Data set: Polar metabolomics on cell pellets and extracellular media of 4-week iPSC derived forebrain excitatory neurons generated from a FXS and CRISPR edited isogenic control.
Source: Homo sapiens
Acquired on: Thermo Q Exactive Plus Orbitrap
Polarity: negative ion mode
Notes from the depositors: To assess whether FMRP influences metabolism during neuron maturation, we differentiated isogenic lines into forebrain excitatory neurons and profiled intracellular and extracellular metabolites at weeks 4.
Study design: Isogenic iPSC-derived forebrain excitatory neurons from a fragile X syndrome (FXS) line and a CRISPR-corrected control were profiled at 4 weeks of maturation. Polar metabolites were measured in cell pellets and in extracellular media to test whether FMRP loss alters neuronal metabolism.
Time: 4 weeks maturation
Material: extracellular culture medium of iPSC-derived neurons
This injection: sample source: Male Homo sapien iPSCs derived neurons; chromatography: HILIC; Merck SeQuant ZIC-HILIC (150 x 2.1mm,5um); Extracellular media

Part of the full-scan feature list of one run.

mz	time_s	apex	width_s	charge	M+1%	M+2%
231.089	500	1.3e5	4	-	-	-
227.068	500	1.3e5	7	-	-	-
221.068	500	1.3e5	3	-	-	-
257.079	500	1.3e5	7	-	-	-
285.111	500	1.2e5	9	-	-	-
266.116	500	1.2e5	13	-	-	-
264.101	500	1.2e5	9	-	-	-
244.120	500	1.2e5	3	-	-	-
256.095	500	1.2e5	3	-	-	-
258.100	500	1.1e5	13	-	-	-
234.099	500	1.1e5	10	-	-	-
239.069	500	1.1e5	10	-	-	-
281.116	500	1.1e5	11	-	-	-
226.110	500	1.1e5	9	-	-	-
240.100	500	1.1e5	7	-	-	-
271.095	500	1.0e5	15	-	-	-
136.039	500	1.0e5	11	-	-	-
254.105	500	1.0e5	7	-	-	-
273.111	500	1.0e5	13	-	-	-
242.068	500	1.0e5	8	-	-	-
125.023	500	9.9e4	56	-	-	-
226.085	500	9.9e4	9	-	-	-
256.084	500	9.8e4	15	-	-	-
188.056	502	8.4e5	13	-	-	-
363.091	502	4.8e5	10	1	16	-
460.168	502	2.7e5	9	1	22	-
308.098	502	1.6e5	11	-	-	-
518.161	502	1.3e5	10	1	21	-
99.044	502	1.2e5	10	-	-	-
117.019	503	5.2e5	7	-	-	-
228.089	503	4.1e5	7	-	-	-
115.014	503	2.7e5	36	-	-	-
148.062	503	2.1e5	26	-	-	-
123.030	503	1.9e5	23	-	-	-
94.040	503	1.9e5	34	-	-	-
137.071	503	1.5e5	24	-	-	-
129.030	503	1.1e5	7	-	-	-
154.946	505	4.2e5	11	-	-	-
173.957	505	1.8e5	10	-	-	-
79.029	505	1.6e5	34	-	-	-
192.077	505	1.6e5	27	-	-	-
217.084	505	1.5e5	16	-	-	-
265.084	505	1.3e5	12	-	-	-
176.043	506	4.9e5	11	-	-	-
216.036	506	1.4e5	7	-	-	-
162.959	506	1.1e5	7	-	-	-
147.055	507	1.9e5	39	-	-	-
331.114	509	4.0e5	26	1	13	-
345.142	509	2.2e5	10	-	-	-
272.086	509	1.6e5	13	1	6	-
239.040	509	1.3e5	22	-	-	-
154.055	510	1.2e5	11	-	-	-
117.020	512	3.4e5	9	-	-	-
76.003	512	2.7e5	9	-	-	-
104.024	512	2.2e5	9	-	-	-
104.037	512	1.8e5	10	-	-	-
154.068	512	1.5e5	14	-	-	-
273.071	512	1.2e5	9	-	-	-
84.027	512	1.1e5	11	-	-	-
279.000	512	1.1e5	11	-	-	-
136.014	512	9.7e4	9	-	-	-
135.030	513	3.8e5	20	-	-	-
94.003	513	3.6e5	9	-	-	-
98.035	513	2.2e5	37	-	-	-
153.030	513	1.5e5	16	-	-	-
100.003	513	1.5e5	37	-	-	-
167.057	513	1.3e5	46	-	-	-
109.003	513	1.1e5	7	-	-	-
180.041	513	9.7e4	14	-	-	-
253.042	513	2.1e5	11	-	-	-
105.037	515	7.6e5	13	-	-	-
72.008	515	4.4e5	14	-	-	-
102.055	515	2.9e5	20	-	-	-
217.063	515	2.6e5	10	-	-	-
243.071	515	2.4e5	9	-	-	-
144.027	515	2.3e5	19	-	-	-
104.030	515	2.1e5	9	-	-	-
189.012	515	1.5e5	13	-	-	-
358.085	515	1.5e5	9	1	8	-
220.084	515	1.2e5	6	-	-	-
286.115	515	1.2e5	15	-	-	-
259.095	515	1.2e5	4	-	-	-
106.068	515	1.0e5	10	-	-	-
285.987	515	1.5e5	11	-	-	-
174.032	516	1.5e5	10	-	-	-
108.041	516	1.4e5	11	-	-	-
116.045	516	1.3e5	10	-	-	-
144.014	516	1.2e5	22	-	-	-
160.081	516	1.2e5	24	-	-	-
213.186	516	1.1e5	215	-	-	-
214.048	517	6.0e5	10	-	-	-
328.028	517	1.3e5	43	-	-	-
301.066	518	1.1e5	8	-	-	-
448.168	519	1.8e5	10	1	13	-
156.029	519	1.8e5	11	-	-	-
115.003	520	1.4e5	11	-	-	-
182.058	522	2.4e5	12	-	-	-
215.009	522	1.3e5	80	-	-	-
174.047	522	1.1e5	10	-	-	-
196.022	522	1.0e5	10	-	-	-
244.059	522	1.3e5	13	-	-	-
132.029	523	6.9e5	12	-	-	-
96.968	523	3.9e5	20	-	-	-
343.125	523	2.4e5	13	1	19	-
133.059	523	2.1e5	19	-	-	-
117.020	523	2.1e5	9	-	-	-
78.958	523	1.7e5	17	-	-	-
185.046	523	1.2e5	29	-	-	-
244.084	523	1.2e5	4	-	-	-
123.030	523	1.1e5	10	-	-	-
148.062	523	1.0e5	29	-	-	-
91.049	523	1.0e5	10	-	-	-
118.004	523	9.8e4	16	-	-	-
136.043	525	8.7e5	10	-	-	-
174.088	525	1.7e5	12	-	-	-
241.093	525	1.1e5	10	-	-	-
176.043	529	4.3e5	35	-	-	-
171.006	530	1.5e5	12	-	-	-
94.003	533	3.1e5	6	-	-	-
115.014	533	1.6e5	4	-	-	-
173.957	535	2.6e5	25	-	-	-
216.036	535	1.3e5	25	-	-	-
208.934	535	1.2e5	26	-	-	-
228.932	536	1.5e5	20	-	-	-
294.084	538	7.3e5	9	1	13	20
154.946	538	6.9e5	25	-	-	-
122.966	538	1.1e5	29	-	-	-
274.105	539	5.2e5	9	1	17	-
162.959	541	3.0e5	25	-	-	-
117.018	541	2.8e5	13	-	-	-
232.925	541	2.7e5	27	-	-	-
74.992	541	1.5e5	62	-	-	-
180.957	541	1.2e5	22	-	-	-
296.038	541	2.2e5	17	-	-	-
174.954	543	1.7e5	26	-	-	-
136.051	545	9.0e5	7	-	-	-
113.023	545	5.0e5	7	-	-	-
156.056	546	2.1e5	10	-	-	-
172.051	546	1.3e5	29	-	-	-
115.029	546	1.2e5	27	-	-	-
182.047	546	1.1e5	17	-	-	-
170.046	546	1.1e5	12	-	-	-
370.087	549	2.0e5	8	1	9	-
101.023	551	9.1e5	7	-	-	-
145.013	551	7.0e5	6	-	-	-
150.066	552	6.9e5	7	-	-	-
103.002	552	5.4e5	7	-	-	-
146.035	552	3.6e5	7	-	-	-
184.062	552	3.0e5	7	-	-	-
158.046	552	2.3e5	7	-	-	-
225.089	552	2.3e5	5	-	-	-
196.062	552	2.3e5	9	-	-	-
183.067	552	2.2e5	9	-	-	-
215.017	552	2.2e5	33	-	-	-
321.094	552	1.9e5	10	1	18	-
199.073	552	1.7e5	6	-	-	-
117.020	552	1.6e5	7	-	-	-
169.051	552	1.5e5	7	-	-	-
241.084	552	1.4e5	7	-	-	-
203.057	552	1.4e5	7	-	-	-
190.062	552	1.2e5	6	-	-	-
143.035	552	1.2e5	7	-	-	-
147.055	552	1.1e5	30	-	-	-
154.086	552	1.0e5	188	-	-	-
406.043	552	9.8e4	9	-	-	-
218.104	552	9.7e4	4	-	-	-
133.013	554	8.0e5	9	-	-	-
72.992	554	4.2e5	9	-	-	-
190.017	554	3.9e5	20	-	-	-
71.012	554	2.7e5	10	-	-	-
76.003	554	1.4e5	17	-	-	-
176.057	554	1.2e5	14	-	-	-
104.024	554	1.1e5	7	-	-	-
374.987	555	5.9e5	29	-	-	-
296.013	555	1.8e5	26	-	-	-
154.995	555	1.8e5	35	-	-	-
384.061	555	1.4e5	10	1	11	-
193.053	556	1.9e5	4	-	-	-
88.039	558	4.0e5	97	-	-	-
239.016	558	3.9e5	9	1	9	-
247.031	558	1.0e5	10	-	-	-
603.091	559	5.9e5	20	-	-	-
72.992	559	5.8e5	7	-	-	-
115.075	559	5.3e5	7	-	-	-
425.035	559	3.0e5	23	-	-	-
841.112	559	3.0e5	19	1	27	-
193.047	559	2.0e5	14	-	-	-
605.091	559	1.0e5	19	1	25	-
219.031	559	9.9e4	23	-	-	-
297.009	561	7.2e5	27	-	-	-
157.013	561	5.2e5	27	-	-	-
193.121	561	1.7e5	26	-	-	-
373.991	561	1.5e5	29	-	-	-
389.084	561	1.4e5	22	-	-	-
130.040	562	9.2e5	10	-	-	-
108.019	562	7.8e5	6	-	-	-
107.024	562	7.6e5	10	-	-	-
93.008	562	6.3e5	10	-	-	-
110.035	562	5.9e5	11	-	-	-
189.078	562	5.5e5	10	-	-	-
160.051	562	4.3e5	10	-	-	-
119.024	562	3.8e5	10	-	-	-
173.046	562	3.8e5	10	-	-	-
214.073	562	3.4e5	6	-	-	-
216.089	562	3.3e5	6	-	-	-
94.003	562	3.2e5	4	-	-	-
188.057	562	3.0e5	9	-	-	-
133.040	562	3.0e5	10	-	-	-
114.019	562	2.9e5	11	-	-	-
140.011	562	2.7e5	16	-	-	-
213.089	562	2.7e5	9	-	-	-
117.020	562	2.7e5	6	-	-	-
150.030	562	2.7e5	10	-	-	-
147.030	562	2.5e5	6	-	-	-
228.089	562	2.5e5	10	-	-	-
174.067	562	2.3e5	10	-	-	-
135.030	562	2.3e5	6	-	-	-
225.089	562	2.3e5	6	-	-	-
200.093	562	2.2e5	10	-	-	-
178.061	562	2.0e5	9	-	-	-
159.030	562	2.0e5	6	-	-	-
158.035	562	1.9e5	9	-	-	-
212.094	562	1.9e5	9	-	-	-
117.045	562	1.7e5	6	-	-	-
237.089	562	1.7e5	4	-	-	-
211.073	562	1.7e5	9	-	-	-
176.046	562	1.7e5	9	-	-	-
217.073	562	1.6e5	9	-	-	-
626.090	562	1.6e5	21	-	-	-
255.100	562	1.6e5	4	-	-	-
229.084	562	1.5e5	4	-	-	-
193.006	562	1.5e5	7	-	-	-
142.040	562	1.5e5	9	-	-	-
356.037	562	1.5e5	13	-	-	-
177.041	562	1.5e5	7	-	-	-
176.082	562	1.5e5	9	-	-	-
200.057	562	1.4e5	10	-	-	-
226.073	562	1.4e5	4	-	-	-
230.105	562	1.4e5	7	-	-	-
232.084	562	1.3e5	4	-	-	-
118.004	562	1.3e5	9	-	-	-
189.041	562	1.3e5	9	-	-	-
97.003	562	1.2e5	6	-	-	-
176.057	562	1.2e5	6	-	-	-
243.100	562	1.2e5	10	-	-	-
148.062	562	1.2e5	9	-	-	-
230.068	562	1.2e5	3	-	-	-
182.046	562	1.2e5	10	-	-	-
144.019	562	1.1e5	9	-	-	-
167.057	562	1.1e5	6	-	-	-
241.084	562	1.1e5	4	-	-	-
239.105	562	1.0e5	6	-	-	-
153.030	562	1.0e5	10	-	-	-
93.045	562	9.9e4	6	-	-	-
251.105	562	9.8e4	4	1	6	-
240.089	562	9.8e4	11	-	-	-
604.094	564	1.9e5	19	-	-	-
641.060	564	1.3e5	19	1	23	-
429.035	564	2.4e5	17	-	-	-
410.064	565	7.8e5	24	1	26	-
625.086	565	7.4e5	20	-	-	-
87.007	565	2.8e5	10	-	-	-
91.039	565	2.4e5	200	-	-	-
411.024	565	1.4e5	16	1	21	-
413.075	565	1.4e5	19	-	-	-
619.069	565	1.3e5	18	1	23	-
90.026	565	1.1e5	107	-	-	-
121.028	567	3.9e5	13	-	-	-
163.024	568	6.8e5	26	-	-	-
95.013	568	2.2e5	24	-	-	-
242.105	568	1.1e5	3	-	-	-
193.026	569	5.9e5	20	-	-	-
192.948	569	1.8e5	12	-	-	-
76.969	571	7.6e5	101	-	-	-
85.028	571	7.2e5	27	-	-	-
193.042	571	5.0e5	26	-	-	-
114.027	571	2.8e5	26	-	-	-
193.047	571	2.3e5	9	-	-	-
78.958	571	2.1e5	13	-	-	-
193.027	572	5.0e5	26	-	-	-
176.027	572	1.5e5	24	-	-	-
193.027	574	3.5e5	7	-	-	-
335.043	574	1.9e5	10	1	16	-
129.018	574	1.8e5	33	-	-	-
193.055	574	1.7e5	6	-	-	-
99.008	574	1.5e5	29	-	-	-
212.075	574	1.2e5	228	-	-	-
132.037	574	1.1e5	23	-	-	-
103.998	574	1.1e5	146	-	-	-
105.018	574	1.0e5	40	-	-	-
115.003	575	4.4e5	16	-	-	-
75.007	575	4.1e5	62	-	-	-
291.013	575	3.9e5	10	1	6	-
529.020	575	2.3e5	9	1	15	5
193.051	575	1.7e5	12	-	-	-
381.085	575	1.6e5	10	-	-	-
332.969	575	1.5e5	10	1	5	-
312.995	577	8.3e5	10	1	7	-
280.068	577	1.9e5	12	-	-	-
296.045	578	2.0e5	16	-	-	-
314.958	578	1.8e5	10	1	4	-
87.007	581	2.6e5	78	-	-	-
165.019	584	1.1e5	81	-	-	-
119.034	585	1.2e5	42	-	-	-
194.946	587	2.7e5	29	-	-	-
254.914	587	1.6e5	32	-	-	-
161.082	587	1.6e5	25	-	-	-
94.003	587	1.3e5	9	-	-	-
149.008	587	1.3e5	14	-	-	-
148.051	588	9.0e5	51	-	-	-
122.035	588	8.7e5	19	-	-	-
121.051	588	8.4e5	19	-	-	-
118.040	588	8.3e5	26	-	-	-
157.051	588	8.3e5	19	-	-	-
130.040	588	8.1e5	12	-	-	-
92.024	588	8.0e5	20	-	-	-
136.051	588	7.5e5	19	1	6	-
134.035	588	7.5e5	19	-	-	-
171.067	588	7.5e5	10	-	-	-
133.051	588	7.3e5	12	-	-	-
163.062	588	7.1e5	20	-	-	-
90.008	588	6.5e5	16	-	-	-
159.067	588	6.5e5	19	-	-	-
186.078	588	5.4e5	10	-	-	-
175.062	588	5.3e5	19	-	-	-
147.067	588	5.3e5	10	-	-	-
150.066	588	5.1e5	36	-	-	-
107.024	588	4.7e5	19	-	-	-
162.066	588	4.4e5	59	-	-	-
108.019	588	4.3e5	17	-	-	-
172.062	588	4.1e5	10	-	-	-
93.008	588	3.8e5	19	-	-	-
189.078	588	3.6e5	52	-	-	-
160.051	588	3.5e5	10	-	-	-
144.056	588	3.5e5	19	-	-	-
202.073	588	3.4e5	10	-	-	-
187.062	588	3.4e5	19	-	-	-
177.077	588	3.2e5	19	-	-	-
198.078	588	3.2e5	10	-	-	-
116.024	588	3.1e5	12	-	-	-
119.024	588	3.1e5	12	-	-	-
146.071	588	3.0e5	51	-	-	-
173.046	588	3.0e5	26	-	-	-
173.082	588	2.7e5	19	-	-	-
133.040	588	2.7e5	12	-	-	-
214.073	588	2.4e5	10	-	-	-
216.089	588	2.4e5	19	-	-	-
184.062	588	2.4e5	12	-	-	-
190.073	588	2.4e5	10	-	-	-
210.078	588	2.4e5	10	-	-	-
174.067	588	2.3e5	10	-	-	-
201.078	588	2.3e5	10	-	-	-
185.082	588	2.2e5	16	-	-	-
225.089	588	2.0e5	4	-	-	-
119.060	588	2.0e5	10	-	-	-
196.062	588	1.9e5	14	-	-	-
166.061	588	1.9e5	35	-	-	-
213.089	588	1.9e5	12	-	-	-
158.046	588	1.9e5	10	-	-	-
183.067	588	1.8e5	10	-	-	-
188.057	588	1.7e5	10	-	-	-
120.019	588	1.7e5	10	-	-	-
89.013	588	1.7e5	10	-	-	-
212.094	588	1.7e5	10	-	-	-
174.078	588	1.7e5	16	-	-	-
117.020	588	1.6e5	10	-	-	-
160.062	588	1.5e5	17	-	-	-
158.072	588	1.5e5	10	-	-	-
138.030	588	1.5e5	51	-	-	-
158.035	588	1.4e5	25	-	-	-
200.057	588	1.4e5	25	-	-	-
191.093	588	1.4e5	19	-	-	-
156.056	588	1.4e5	25	-	-	-
159.030	588	1.3e5	10	-	-	-
164.082	588	1.3e5	20	-	-	-
169.051	588	1.3e5	10	-	-	-
203.093	588	1.3e5	10	-	-	-
211.073	588	1.2e5	10	-	-	-
143.035	588	1.2e5	12	-	-	-
142.040	588	1.2e5	17	-	-	-
226.073	588	1.2e5	4	-	-	-
155.035	588	1.2e5	10	-	-	-
135.019	588	1.2e5	10	-	-	-
182.046	588	1.2e5	10	-	-	-
213.078	588	1.2e5	12	-	-	-
148.062	588	1.1e5	7	-	-	-
241.084	588	1.1e5	6	-	-	-
185.046	588	1.1e5	9	-	-	-
176.082	588	1.1e5	19	-	-	-
151.062	588	1.1e5	10	-	-	-
199.073	588	1.1e5	17	-	-	-
240.089	588	1.1e5	3	-	-	-
237.090	588	1.0e5	19	1	5	-
255.100	588	1.0e5	10	-	-	-
230.105	588	1.0e5	16	-	-	-
115.029	588	1.0e5	16	-	-	-
239.105	588	1.0e5	4	-	-	-
170.046	588	9.9e4	10	-	-	-
135.029	590	5.7e5	12	-	-	-
252.924	590	2.6e5	26	-	-	-
